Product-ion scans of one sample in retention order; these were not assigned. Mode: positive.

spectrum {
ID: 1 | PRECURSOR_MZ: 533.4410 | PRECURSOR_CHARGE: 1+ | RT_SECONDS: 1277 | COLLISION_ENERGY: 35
# Ion m/z|abundance
325.3754|390
337.1843|442
371.4393|898
398.4199|493
491.8890|655
514.9190|999
}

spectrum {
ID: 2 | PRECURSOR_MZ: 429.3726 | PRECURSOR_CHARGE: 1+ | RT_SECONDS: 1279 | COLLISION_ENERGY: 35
# Ion m/z|abundance
147.9184|36
157.0251|47
159.0848|76
165.2095|42
177.1812|56
182.8715|45
231.2240|45
233.2152|67
243.2140|30
247.1831|80
257.1758|92
273.2087|59
284.2320|64
301.2906|25
303.7733|36
329.1312|36
352.4242|31
365.3235|33
369.4342|123
385.2835|19
391.1416|34
392.4372|28
393.4558|156
411.3754|999
412.8940|22
414.8209|36
419.6964|36
}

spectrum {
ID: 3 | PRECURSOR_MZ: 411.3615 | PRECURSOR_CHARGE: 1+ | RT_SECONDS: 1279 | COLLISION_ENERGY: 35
# Ion m/z|abundance
119.1194|145
140.9680|228
147.1068|345
175.0254|178
177.0126|484
184.9987|164
191.0082|389
220.9232|146
241.2354|460
255.2876|999
256.9522|261
277.0224|392
301.1269|440
338.8990|195
340.0921|539
342.1485|245
351.3000|277
353.3781|360
355.4372|179
359.2393|262
369.0508|307
369.8319|228
370.9692|247
371.9151|785
377.3461|246
385.4457|879
394.8829|949
396.8866|245
}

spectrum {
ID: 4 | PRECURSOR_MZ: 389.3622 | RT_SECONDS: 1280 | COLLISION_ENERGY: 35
# Ion m/z|abundance
170.8208|63
221.2324|97
223.0675|62
255.0600|824
263.0026|112
313.1331|999
355.0252|140
371.0909|609
386.0946|77
}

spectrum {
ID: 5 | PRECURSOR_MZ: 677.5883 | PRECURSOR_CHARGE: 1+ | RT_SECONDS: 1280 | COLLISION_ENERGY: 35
# Ion m/z|abundance
619.1881|585
633.8600|388
649.0173|193
662.5313|999
}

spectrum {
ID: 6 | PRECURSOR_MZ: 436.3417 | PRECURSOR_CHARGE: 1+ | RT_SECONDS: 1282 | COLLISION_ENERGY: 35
# Ion m/z|abundance
128.0663|21
148.8192|12
209.0842|21
257.0435|15
299.0297|16
310.0494|16
335.1910|13
389.8472|19
391.0711|999
394.9002|22
408.9837|13
416.0569|18
417.6528|16
}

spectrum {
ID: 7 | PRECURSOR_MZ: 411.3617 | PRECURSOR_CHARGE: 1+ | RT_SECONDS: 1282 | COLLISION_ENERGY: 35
# Ion m/z|abundance
132.9705|102
145.1223|152
150.9276|39
156.9735|161
175.1685|141
243.1983|138
252.2087|51
252.9258|47
257.2460|47
269.1667|35
271.1659|125
275.3257|156
295.2273|67
352.9380|51
364.6826|71
369.9634|167
383.3056|66
387.7807|59
393.4827|999
395.9801|39
396.9724|47
}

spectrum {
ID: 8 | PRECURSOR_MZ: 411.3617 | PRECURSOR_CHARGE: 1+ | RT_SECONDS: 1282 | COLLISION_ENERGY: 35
# Ion m/z|abundance
131.1216|23
132.9746|19
145.1399|66
149.0181|20
150.1179|23
161.2010|13
185.1184|22
188.0742|11
203.1991|30
208.0662|14
231.1101|39
253.2126|22
269.2104|17
301.2427|33
325.2661|50
342.7259|15
350.8253|17
355.4348|19
367.4518|65
368.9068|25
371.9382|40
372.9968|16
385.1237|28
389.3380|22
395.3994|999
401.4422|19
}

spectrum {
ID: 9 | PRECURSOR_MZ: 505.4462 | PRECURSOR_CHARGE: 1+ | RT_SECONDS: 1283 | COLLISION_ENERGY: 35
# Ion m/z|abundance
175.0985|480
283.1613|410
313.2349|999
371.0399|236
464.0852|375
480.7265|312
484.9892|480
486.9242|654
}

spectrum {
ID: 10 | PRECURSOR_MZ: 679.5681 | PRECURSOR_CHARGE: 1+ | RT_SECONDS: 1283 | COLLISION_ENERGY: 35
# Ion m/z|abundance
309.3151|999
429.1365|928
579.4135|865
}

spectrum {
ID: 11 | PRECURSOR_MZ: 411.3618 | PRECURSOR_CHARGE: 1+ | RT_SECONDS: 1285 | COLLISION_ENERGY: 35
# Ion m/z|abundance
129.1728|203
141.1172|141
157.1165|516
158.9389|189
163.1489|259
174.9853|257
181.0602|340
183.1209|224
191.1225|165
204.8588|165
217.0589|158
229.2495|141
257.1775|142
286.6890|117
315.2537|189
327.4027|192
335.0810|165
365.6836|200
370.0328|283
381.7197|140
388.9344|93
392.3889|353
394.2704|165
395.8985|999
404.0820|117
}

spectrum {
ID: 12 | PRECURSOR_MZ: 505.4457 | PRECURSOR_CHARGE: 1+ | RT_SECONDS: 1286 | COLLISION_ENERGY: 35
# Ion m/z|abundance
232.9810|369
255.1149|665
311.3540|450
313.1467|473
313.7542|265
371.1172|315
425.9443|476
460.1906|397
486.9221|999
}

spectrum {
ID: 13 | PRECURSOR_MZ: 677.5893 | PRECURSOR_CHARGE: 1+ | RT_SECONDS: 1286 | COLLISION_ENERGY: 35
# Ion m/z|abundance
311.3177|550
543.4348|608
589.0833|832
641.9675|999
663.9144|832
}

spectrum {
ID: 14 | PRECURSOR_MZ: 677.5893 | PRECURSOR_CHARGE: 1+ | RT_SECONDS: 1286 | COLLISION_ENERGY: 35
# Ion m/z|abundance
255.4169|399
309.3352|999
485.2612|433
661.0383|263
}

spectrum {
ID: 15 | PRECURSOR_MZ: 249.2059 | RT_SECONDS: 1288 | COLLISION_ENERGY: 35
# Ion m/z|abundance
101.0716|25
114.9170|273
117.0034|82
123.0797|22
132.9480|26
168.9869|17
173.0133|999
175.0156|133
179.9376|14
203.0422|37
204.9991|25
207.0693|33
207.8989|17
210.8742|29
221.0901|32
223.0804|20
230.9937|311
232.1807|12
232.9987|19
}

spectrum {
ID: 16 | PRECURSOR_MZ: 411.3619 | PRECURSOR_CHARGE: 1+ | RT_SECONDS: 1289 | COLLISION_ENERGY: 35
# Ion m/z|abundance
119.0043|137
122.9360|179
135.0947|249
144.9613|248
149.0698|345
155.1198|137
157.1028|999
184.9604|220
188.9841|151
211.2163|249
213.1625|273
219.2738|165
225.2335|137
228.8268|111
243.1361|263
253.3116|370
269.3048|206
281.3241|165
310.1799|139
311.3738|221
360.8384|235
370.8656|151
383.3003|165
392.7873|332
394.4328|276
395.9294|607
}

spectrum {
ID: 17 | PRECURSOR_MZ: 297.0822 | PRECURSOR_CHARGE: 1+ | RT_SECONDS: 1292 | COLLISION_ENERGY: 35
# Ion m/z|abundance
239.2621|10
255.9736|13
279.2821|68
281.0802|999
}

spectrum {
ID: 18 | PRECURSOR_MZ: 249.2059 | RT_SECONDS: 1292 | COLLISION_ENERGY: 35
# Ion m/z|abundance
93.0458|20
114.9765|315
116.9877|137
123.1038|27
131.0285|16
162.9533|17
173.0378|999
175.1870|73
176.9427|11
193.1540|17
203.1651|52
204.9425|52
205.9599|56
220.9508|120
230.9610|187
}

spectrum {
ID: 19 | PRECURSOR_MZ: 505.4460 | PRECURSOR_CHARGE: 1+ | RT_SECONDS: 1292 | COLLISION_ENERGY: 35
# Ion m/z|abundance
254.9893|226
310.2056|386
313.1576|999
428.9149|318
442.8619|571
487.8215|164
}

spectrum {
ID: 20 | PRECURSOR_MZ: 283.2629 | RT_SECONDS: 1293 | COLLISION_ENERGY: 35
# Ion m/z|abundance
88.9721|177
94.8847|127
97.0814|50
107.0752|16
109.0675|48
111.0690|31
121.1212|59
122.9642|59
133.0527|425
135.1397|102
139.1444|51
149.1153|72
163.0581|65
177.1240|417
190.7883|18
195.1487|104
204.7764|15
222.9460|33
227.0132|25
239.1398|26
247.2758|398
249.8863|20
250.9581|20
265.1665|999
267.0546|617
268.1851|62
271.1741|54
280.9791|26
}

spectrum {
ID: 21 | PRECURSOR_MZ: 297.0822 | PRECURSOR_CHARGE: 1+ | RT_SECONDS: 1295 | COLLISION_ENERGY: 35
# Ion m/z|abundance
255.9506|19
279.2585|62
281.1832|999
}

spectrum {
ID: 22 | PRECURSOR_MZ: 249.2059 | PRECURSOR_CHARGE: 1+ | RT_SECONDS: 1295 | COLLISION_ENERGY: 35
# Ion m/z|abundance
108.9985|34
114.9658|351
116.9458|105
171.2078|15
173.0365|999
174.2203|23
175.1586|77
188.9485|18
190.9164|15
193.2152|59
203.0681|72
205.0990|48
208.0570|39
221.0239|23
223.0950|15
231.0289|345
231.8873|24
}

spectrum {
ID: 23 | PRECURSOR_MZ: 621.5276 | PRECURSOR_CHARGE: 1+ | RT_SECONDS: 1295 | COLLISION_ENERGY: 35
# Ion m/z|abundance
313.0980|859
407.1703|564
574.9244|709
575.6992|999
}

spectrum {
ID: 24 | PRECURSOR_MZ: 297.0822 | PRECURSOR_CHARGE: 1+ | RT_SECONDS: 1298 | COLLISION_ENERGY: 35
# Ion m/z|abundance
239.2080|32
279.2159|66
281.1278|999
}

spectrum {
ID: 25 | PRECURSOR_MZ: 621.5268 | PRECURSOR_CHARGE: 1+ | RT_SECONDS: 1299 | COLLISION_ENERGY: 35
# Ion m/z|abundance
213.2527|367
233.0836|416
291.2608|441
313.2285|999
340.6532|553
}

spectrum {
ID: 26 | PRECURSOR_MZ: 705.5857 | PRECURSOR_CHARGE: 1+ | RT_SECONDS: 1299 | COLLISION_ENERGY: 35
# Ion m/z|abundance
454.5799|999
471.2468|743
}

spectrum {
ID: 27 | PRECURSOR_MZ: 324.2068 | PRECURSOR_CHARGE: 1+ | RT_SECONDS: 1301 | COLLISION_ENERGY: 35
# Ion m/z|abundance
212.1241|26
268.1181|999
279.0753|10
}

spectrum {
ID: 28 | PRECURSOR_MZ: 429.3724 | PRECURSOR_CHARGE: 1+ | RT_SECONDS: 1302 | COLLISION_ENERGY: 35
# Ion m/z|abundance
162.9608|40
193.0838|37
215.1170|46
225.1655|43
228.1597|46
235.1811|37
270.9146|34
272.9956|37
284.2699|70
289.2073|83
294.3099|34
295.2861|49
299.2921|40
309.3589|62
319.0555|46
323.6665|58
327.2441|37
341.0992|70
347.4053|49
358.9926|67
369.3329|43
375.2685|37
393.4054|119
402.2607|43
403.0920|34
411.2833|999
411.9922|94
413.8719|37
}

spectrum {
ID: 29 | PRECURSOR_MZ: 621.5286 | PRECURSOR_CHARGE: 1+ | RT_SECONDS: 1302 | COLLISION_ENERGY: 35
# Ion m/z|abundance
255.1501|674
312.7851|999
429.3177|729
492.4838|317
569.6691|294
580.0735|294
607.6221|338
}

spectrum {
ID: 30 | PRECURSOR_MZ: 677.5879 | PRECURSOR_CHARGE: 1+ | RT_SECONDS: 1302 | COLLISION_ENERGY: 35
# Ion m/z|abundance
329.2652|522
369.1600|576
378.7208|468
590.3303|911
593.5711|999
}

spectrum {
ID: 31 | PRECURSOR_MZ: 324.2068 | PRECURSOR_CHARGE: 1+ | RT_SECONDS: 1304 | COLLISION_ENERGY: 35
# Ion m/z|abundance
212.1240|28
268.1465|999
}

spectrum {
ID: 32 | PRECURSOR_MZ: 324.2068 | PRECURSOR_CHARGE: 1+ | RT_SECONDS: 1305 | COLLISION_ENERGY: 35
# Ion m/z|abundance
212.1071|40
268.1348|999
269.1692|528
307.2113|16
}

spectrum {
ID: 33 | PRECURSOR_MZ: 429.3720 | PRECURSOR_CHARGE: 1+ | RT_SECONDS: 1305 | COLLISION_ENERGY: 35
# Ion m/z|abundance
133.1220|15
145.1275|22
173.1180|35
193.1585|33
206.9583|43
229.1878|15
231.1930|17
239.2810|19
247.2776|17
254.9395|35
270.0386|31
271.2694|79
283.2503|57
285.3269|37
289.3080|144
299.3211|31
301.2970|31
303.3131|17
315.2452|17
358.8591|35
388.8111|26
392.2732|26
393.4563|168
401.7671|22
411.3560|999
414.0828|17
416.3313|28
}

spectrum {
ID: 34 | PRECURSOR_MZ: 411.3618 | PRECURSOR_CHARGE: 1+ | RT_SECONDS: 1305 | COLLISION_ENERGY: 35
# Ion m/z|abundance
147.1513|31
159.0658|46
161.0554|26
162.9644|38
185.1660|15
203.1342|15
215.2292|17
218.9231|36
221.0408|57
233.2877|29
239.1732|55
247.3091|40
264.7940|26
272.0498|13
275.1884|17
296.7856|17
299.8033|29
301.2313|31
339.9319|46
343.3806|38
367.8487|19
371.4096|19
372.1004|34
385.1847|72
392.1491|21
395.4493|999
396.3009|32
}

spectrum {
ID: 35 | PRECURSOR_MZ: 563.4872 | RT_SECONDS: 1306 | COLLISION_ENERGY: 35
# Ion m/z|abundance
251.1885|413
255.0411|999
294.3561|230
313.1536|785
327.1871|361
370.0538|619
429.2278|230
489.1425|438
525.6589|413
529.9111|285
535.2194|282
537.9775|308
545.1940|412
}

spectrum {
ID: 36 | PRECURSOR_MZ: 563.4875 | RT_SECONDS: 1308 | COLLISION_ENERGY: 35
# Ion m/z|abundance
232.9649|524
314.1668|719
324.4037|446
406.8242|773
450.2729|622
465.4141|532
467.7075|525
517.5886|679
518.4452|622
530.0270|525
545.2087|999
}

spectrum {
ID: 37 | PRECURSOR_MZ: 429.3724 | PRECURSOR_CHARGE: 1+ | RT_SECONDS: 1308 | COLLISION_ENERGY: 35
# Ion m/z|abundance
133.1489|44
147.1908|46
170.8648|30
187.1801|55
195.0454|57
220.2527|33
221.1499|24
235.2113|103
245.2603|57
253.2857|52
285.3264|24
287.1979|38
289.3155|70
295.2876|38
323.2025|43
331.3591|38
341.1443|76
371.3970|84
375.3265|52
384.8654|49
387.8250|70
399.7877|32
410.7127|41
411.4591|999
415.6900|46
}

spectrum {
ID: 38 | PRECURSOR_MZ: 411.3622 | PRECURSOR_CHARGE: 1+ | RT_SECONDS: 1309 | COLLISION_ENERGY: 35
# Ion m/z|abundance
132.9812|25
147.0515|22
159.1303|57
174.9397|20
177.1428|27
205.0385|29
206.9196|26
215.2015|30
219.1586|16
259.2603|22
269.2374|32
275.1245|16
283.2089|35
288.8932|22
311.1515|49
315.1447|14
338.8868|20
341.3348|33
351.0021|20
355.1902|25
367.2654|16
368.2357|23
372.9813|32
377.2992|16
378.1551|14
385.3727|45
389.9381|22
395.4345|999
}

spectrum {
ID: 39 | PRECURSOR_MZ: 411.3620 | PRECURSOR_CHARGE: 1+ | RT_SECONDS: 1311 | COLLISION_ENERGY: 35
# Ion m/z|abundance
135.0853|64
142.0351|73
142.9330|55
156.9550|76
160.8436|60
163.0639|149
180.8360|86
191.1667|73
213.1444|106
215.2008|183
227.0201|55
229.2178|137
253.2699|132
257.1783|64
275.2930|38
291.1627|103
295.3367|38
310.2629|64
365.8421|86
383.3560|29
393.3879|999
396.0662|188
396.9566|42
}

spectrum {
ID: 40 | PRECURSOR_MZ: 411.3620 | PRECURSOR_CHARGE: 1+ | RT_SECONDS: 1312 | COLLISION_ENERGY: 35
# Ion m/z|abundance
158.9164|27
171.1463|13
187.2387|34
193.1528|13
205.0008|18
212.8609|16
219.1601|54
221.0572|25
249.7162|18
255.2113|99
283.1716|15
285.2774|30
297.2563|63
300.7296|22
315.1290|31
329.3737|16
333.9159|22
339.3096|21
340.3821|19
343.0569|21
355.4124|37
359.3904|19
367.2545|46
372.2078|55
384.9579|24
395.3643|999
399.0893|15
402.8950|21
}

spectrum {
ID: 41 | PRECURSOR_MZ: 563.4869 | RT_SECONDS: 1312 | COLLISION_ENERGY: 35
# Ion m/z|abundance
209.1840|237
232.9392|125
254.8597|209
313.1235|999
500.3853|124
516.9803|265
527.4987|167
534.8931|110
547.4722|279
555.2632|281
}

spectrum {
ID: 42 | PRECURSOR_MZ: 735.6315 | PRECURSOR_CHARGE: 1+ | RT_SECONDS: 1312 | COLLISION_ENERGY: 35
# Ion m/z|abundance
308.9620|999
}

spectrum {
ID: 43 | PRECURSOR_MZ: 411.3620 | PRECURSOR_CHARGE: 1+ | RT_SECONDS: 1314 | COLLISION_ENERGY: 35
# Ion m/z|abundance
134.9369|221
142.1632|93
142.9208|94
155.0664|82
157.0782|99
159.1194|111
163.0731|396
175.1428|70
179.0965|100
185.0213|82
197.1679|129
213.1132|88
214.9137|88
224.8785|76
239.1948|203
253.2537|363
255.0150|99
271.2202|158
295.2183|99
310.3729|76
312.7043|93
320.9896|93
331.1845|129
370.0782|559
379.2575|99
383.3793|315
393.4702|999
396.0987|250
}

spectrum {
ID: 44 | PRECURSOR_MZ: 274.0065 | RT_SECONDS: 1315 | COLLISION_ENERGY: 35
# Ion m/z|abundance
135.0877|125
145.9949|112
160.8344|100
171.1647|87
175.0324|162
176.8469|113
180.9490|174
232.9038|385
237.0283|175
238.2755|175
245.2490|360
255.2145|999
256.1082|945
}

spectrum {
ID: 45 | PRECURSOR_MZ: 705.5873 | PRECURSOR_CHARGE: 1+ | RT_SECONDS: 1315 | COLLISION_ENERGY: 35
# Ion m/z|abundance
659.1442|999
}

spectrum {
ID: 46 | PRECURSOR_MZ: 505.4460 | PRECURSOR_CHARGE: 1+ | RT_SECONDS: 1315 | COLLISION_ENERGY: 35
# Ion m/z|abundance
221.2184|101
255.2180|368
313.2007|999
339.1223|207
478.0746|204
488.2047|292
}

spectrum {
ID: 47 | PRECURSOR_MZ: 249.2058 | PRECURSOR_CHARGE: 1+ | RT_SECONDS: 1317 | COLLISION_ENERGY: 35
# Ion m/z|abundance
101.0206|36
113.8815|21
114.9114|274
119.0790|17
135.0416|18
137.0706|16
153.0415|16
173.0683|999
174.8022|54
179.0710|15
193.0693|22
202.9444|24
208.1970|25
209.0179|24
221.0155|88
221.8537|16
230.9936|222
}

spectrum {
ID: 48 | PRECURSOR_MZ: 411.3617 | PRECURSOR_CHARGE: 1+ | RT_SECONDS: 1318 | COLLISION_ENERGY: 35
# Ion m/z|abundance
132.9923|132
135.0226|172
145.0147|98
157.0504|93
159.1653|166
163.2104|151
173.0954|171
183.1426|69
187.1976|78
189.1098|73
199.1471|64
201.1652|224
203.0516|141
229.2512|69
235.2357|74
255.1117|78
295.2758|100
299.1266|112
313.3140|108
338.3878|54
355.4315|206
369.6983|269
375.3625|59
385.0755|83
393.4232|999
394.3574|59
396.0633|206
396.8194|118
}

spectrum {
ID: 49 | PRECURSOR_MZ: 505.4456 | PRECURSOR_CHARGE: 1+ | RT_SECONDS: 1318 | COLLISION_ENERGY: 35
# Ion m/z|abundance
199.7999|314
255.0960|999
308.9576|460
311.1928|403
369.1931|316
423.7287|403
441.7718|549
449.7011|402
468.9776|286
478.6670|228
487.5000|430
}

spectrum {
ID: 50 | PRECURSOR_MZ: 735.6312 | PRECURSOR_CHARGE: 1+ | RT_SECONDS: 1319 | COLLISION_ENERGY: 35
# Ion m/z|abundance
427.5759|242
717.5025|999
}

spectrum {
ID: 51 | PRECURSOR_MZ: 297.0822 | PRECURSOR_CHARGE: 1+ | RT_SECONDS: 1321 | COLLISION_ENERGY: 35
# Ion m/z|abundance
239.0716|14
253.2433|10
255.9290|36
279.1981|71
281.0634|999
}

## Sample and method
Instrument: LTQ-FT (Thermo Fisher Scientific)
Sample: blank injection
Data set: LC-MS analysis of parsley
Accession: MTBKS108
